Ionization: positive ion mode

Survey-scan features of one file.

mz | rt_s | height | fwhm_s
556.453 | 512 | 1.9e4 | 2
473.361 | 512 | 1.4e4 | 4
540.461 | 512 | 1.0e4 | 4
261.130 | 512 | 9.6e3 | 68
512.428 | 512 | 7.1e3 | 4
354.283 | 512 | 5.5e3 | 20
577.412 | 513 | 6.5e3 | 13
406.264 | 513 | 5.9e3 | 16
236.070 | 514 | 5.7e3 | 3
118.122 | 514 | 7.3e3 | 6
229.139 | 515 | 1.0e4 | 4
149.023 | 515 | 1.5e4 | 4
413.473 | 516 | 2.8e4 | 3
429.240 | 516 | 8.1e3 | 4
166.105 | 517 | 8.3e3 | 50
359.240 | 518 | 6.1e3 | 86
220.023 | 518 | 6.2e3 | 3
118.065 | 519 | 6.1e3 | 3
401.341 | 519 | 2.0e4 | 3
804.549 | 520 | 1.5e4 | 6
459.301 | 520 | 9.1e3 | 3
550.627 | 520 | 6.4e3 | 5
481.284 | 520 | 4.8e3 | 3
234.040 | 520 | 2.2e4 | 144
220.023 | 522 | 5.9e3 | 6
236.073 | 524 | 4.8e3 | 3
321.315 | 525 | 1.8e4 | 3
338.673 | 525 | 6.6e3 | 2
149.082 | 527 | 5.0e3 | 115
312.324 | 530 | 1.4e4 | 3
419.317 | 532 | 4.8e3 | 7
441.297 | 532 | 9.5e3 | 8
520.509 | 535 | 1.1e4 | 8
560.501 | 535 | 7.4e3 | 8
229.142 | 537 | 7.0e3 | 3
279.093 | 540 | 3.5e4 | 3
332.334 | 540 | 1.6e4 | 2
312.329 | 540 | 1.1e4 | 2
310.311 | 540 | 8.7e3 | 1
167.994 | 540 | 6.8e3 | 1
318.930 | 540 | 4.9e3 | 2
149.931 | 541 | 2.0e4 | 60
229.139 | 541 | 7.2e3 | 2
147.931 | 541 | 2.1e4 | 58
220.023 | 542 | 5.4e3 | 5
229.142 | 543 | 7.5e3 | 8
220.026 | 543 | 5.3e3 | 10
220.023 | 549 | 4.9e3 | 2
780.547 | 553 | 5.0e3 | 42
220.026 | 553 | 4.9e3 | 7
758.567 | 554 | 8.7e3 | 35
185.115 | 556 | 4.8e3 | 18
229.139 | 559 | 6.8e3 | 19
220.023 | 560 | 5.1e3 | 9
229.142 | 563 | 6.8e3 | 3
405.256 | 563 | 8.0e3 | 3
229.139 | 566 | 6.7e3 | 6
220.023 | 567 | 4.9e3 | 8
336.189 | 570 | 8.4e3 | 3
167.993 | 570 | 7.3e3 | 1
310.308 | 570 | 5.0e3 | 2
229.139 | 571 | 7.5e3 | 3
220.026 | 573 | 5.0e3 | 4
553.388 | 573 | 1.2e4 | 4
531.405 | 573 | 7.4e3 | 3
166.105 | 574 | 7.4e3 | 43
531.410 | 574 | 6.9e3 | 4
229.139 | 577 | 7.6e3 | 3
760.587 | 590 | 6.4e3 | 3
185.113 | 592 | 6.4e3 | 34
532.387 | 599 | 4.8e3 | 4
338.342 | 600 | 1.0e4 | 2
310.309 | 600 | 7.4e3 | 1
280.098 | 600 | 6.7e3 | 3
167.995 | 600 | 6.4e3 | 1
141.000 | 600 | 6.3e3 | 2
346.255 | 600 | 5.0e3 | 2
125.084 | 601 | 2.3e4 | 170
236.073 | 601 | 5.2e3 | 5
220.026 | 602 | 5.2e3 | 4
229.142 | 603 | 7.9e3 | 3
722.548 | 606 | 7.1e3 | 5
229.139 | 607 | 8.9e3 | 5
109.075 | 607 | 6.1e3 | 172
558.483 | 609 | 1.3e4 | 5
518.494 | 609 | 7.5e3 | 5
220.023 | 611 | 5.2e3 | 12
429.372 | 613 | 2.2e4 | 5
430.378 | 613 | 1.5e4 | 5
220.026 | 613 | 5.0e3 | 2
236.070 | 613 | 5.0e3 | 3
123.091 | 613 | 1.3e4 | 141
229.142 | 613 | 8.2e3 | 5
217.104 | 614 | 1.3e4 | 132
229.139 | 615 | 8.3e3 | 7
236.073 | 626 | 5.1e3 | 2
229.142 | 627 | 7.2e3 | 5
220.023 | 628 | 5.4e3 | 10
236.073 | 629 | 5.6e3 | 1
370.355 | 630 | 1.0e4 | 4
141.000 | 630 | 6.9e3 | 1
316.930 | 630 | 5.0e3 | 2
111.091 | 631 | 1.2e4 | 112
150.102 | 631 | 6.9e3 | 145
724.568 | 632 | 1.1e4 | 6
97.076 | 632 | 7.0e3 | 5
102.128 | 634 | 2.2e4 | 6
236.073 | 634 | 1.3e4 | 4
437.195 | 634 | 9.5e3 | 4
534.485 | 634 | 5.1e3 | 3
588.530 | 634 | 4.8e3 | 3
149.931 | 635 | 1.5e4 | 2
326.875 | 635 | 7.5e3 | 3
532.380 | 635 | 6.1e3 | 5
405.261 | 635 | 5.0e4 | 3
145.984 | 635 | 4.9e4 | 2
625.392 | 635 | 4.7e4 | 2
158.964 | 635 | 3.3e4 | 3
669.418 | 635 | 2.4e4 | 2
118.122 | 635 | 2.0e4 | 5
361.235 | 635 | 2.0e4 | 2
106.059 | 635 | 1.8e4 | 1
359.239 | 635 | 1.5e4 | 3
713.443 | 635 | 1.1e4 | 2
121.966 | 635 | 1.1e4 | 2
138.102 | 635 | 8.7e3 | 144
185.115 | 635 | 8.4e3 | 3
425.215 | 635 | 7.3e3 | 2
301.076 | 635 | 7.1e3 | 3
204.122 | 635 | 5.3e3 | 3
254.141 | 635 | 5.1e3 | 3
165.113 | 635 | 3.0e4 | 2
148.086 | 635 | 1.2e4 | 2
189.113 | 635 | 7.5e3 | 3
207.124 | 635 | 6.0e3 | 2
162.102 | 635 | 5.0e3 | 87
230.141 | 636 | 6.6e4 | 5
349.183 | 636 | 6.4e4 | 2
878.581 | 636 | 4.7e4 | 1
305.158 | 636 | 3.9e4 | 2
874.552 | 636 | 3.4e4 | 1
900.567 | 636 | 2.6e4 | 1
902.582 | 636 | 1.0e4 | 1
854.564 | 636 | 9.6e3 | 2
261.130 | 636 | 2.9e4 | 3
822.529 | 636 | 2.8e4 | 2
828.550 | 636 | 2.8e4 | 2
816.581 | 636 | 2.2e4 | 2
818.590 | 636 | 2.2e4 | 3
802.537 | 636 | 1.7e4 | 1
741.530 | 636 | 1.7e4 | 1
437.236 | 636 | 1.7e4 | 2
896.537 | 636 | 1.1e4 | 1
858.591 | 636 | 8.9e3 | 2
749.517 | 636 | 7.8e3 | 2
344.874 | 636 | 5.4e4 | 1
794.597 | 636 | 5.4e4 | 2
413.786 | 636 | 4.7e4 | 2
198.940 | 636 | 4.3e4 | 2
232.927 | 636 | 4.3e4 | 1
792.563 | 636 | 4.1e4 | 1
730.537 | 636 | 4.0e4 | 1
391.778 | 636 | 3.8e4 | 2
474.833 | 636 | 3.8e4 | 1
779.553 | 636 | 3.7e4 | 1
844.529 | 636 | 3.6e4 | 2
780.064 | 636 | 2.5e4 | 1
494.810 | 636 | 2.2e4 | 1
689.554 | 636 | 2.2e4 | 2
791.557 | 636 | 2.1e4 | 2
751.046 | 636 | 2.1e4 | 1
776.553 | 636 | 2.0e4 | 1
385.902 | 636 | 2.0e4 | 1
793.068 | 636 | 1.9e4 | 1
257.939 | 636 | 1.7e4 | 2
328.897 | 636 | 1.6e4 | 1
870.546 | 636 | 1.6e4 | 2
764.545 | 636 | 1.5e4 | 2
385.754 | 636 | 1.5e4 | 2
842.524 | 636 | 1.4e4 | 2
372.781 | 636 | 1.4e4 | 3
216.950 | 636 | 1.3e4 | 2
797.622 | 636 | 1.3e4 | 2
241.964 | 636 | 1.3e4 | 1
818.597 | 636 | 1.2e4 | 3
218.911 | 636 | 1.1e4 | 2
721.469 | 636 | 1.1e4 | 2
729.581 | 636 | 1.0e4 | 2
456.761 | 636 | 9.2e3 | 2
740.528 | 636 | 8.8e3 | 1
822.636 | 636 | 8.4e3 | 2
820.513 | 636 | 8.2e3 | 3
544.336 | 636 | 7.4e3 | 3
743.589 | 636 | 6.0e3 | 1
738.524 | 636 | 5.9e3 | 2
866.511 | 636 | 5.8e3 | 2
262.859 | 636 | 4.9e3 | 2
506.359 | 636 | 5.1e4 | 2
372.272 | 636 | 4.9e4 | 2
184.073 | 636 | 4.8e4 | 2
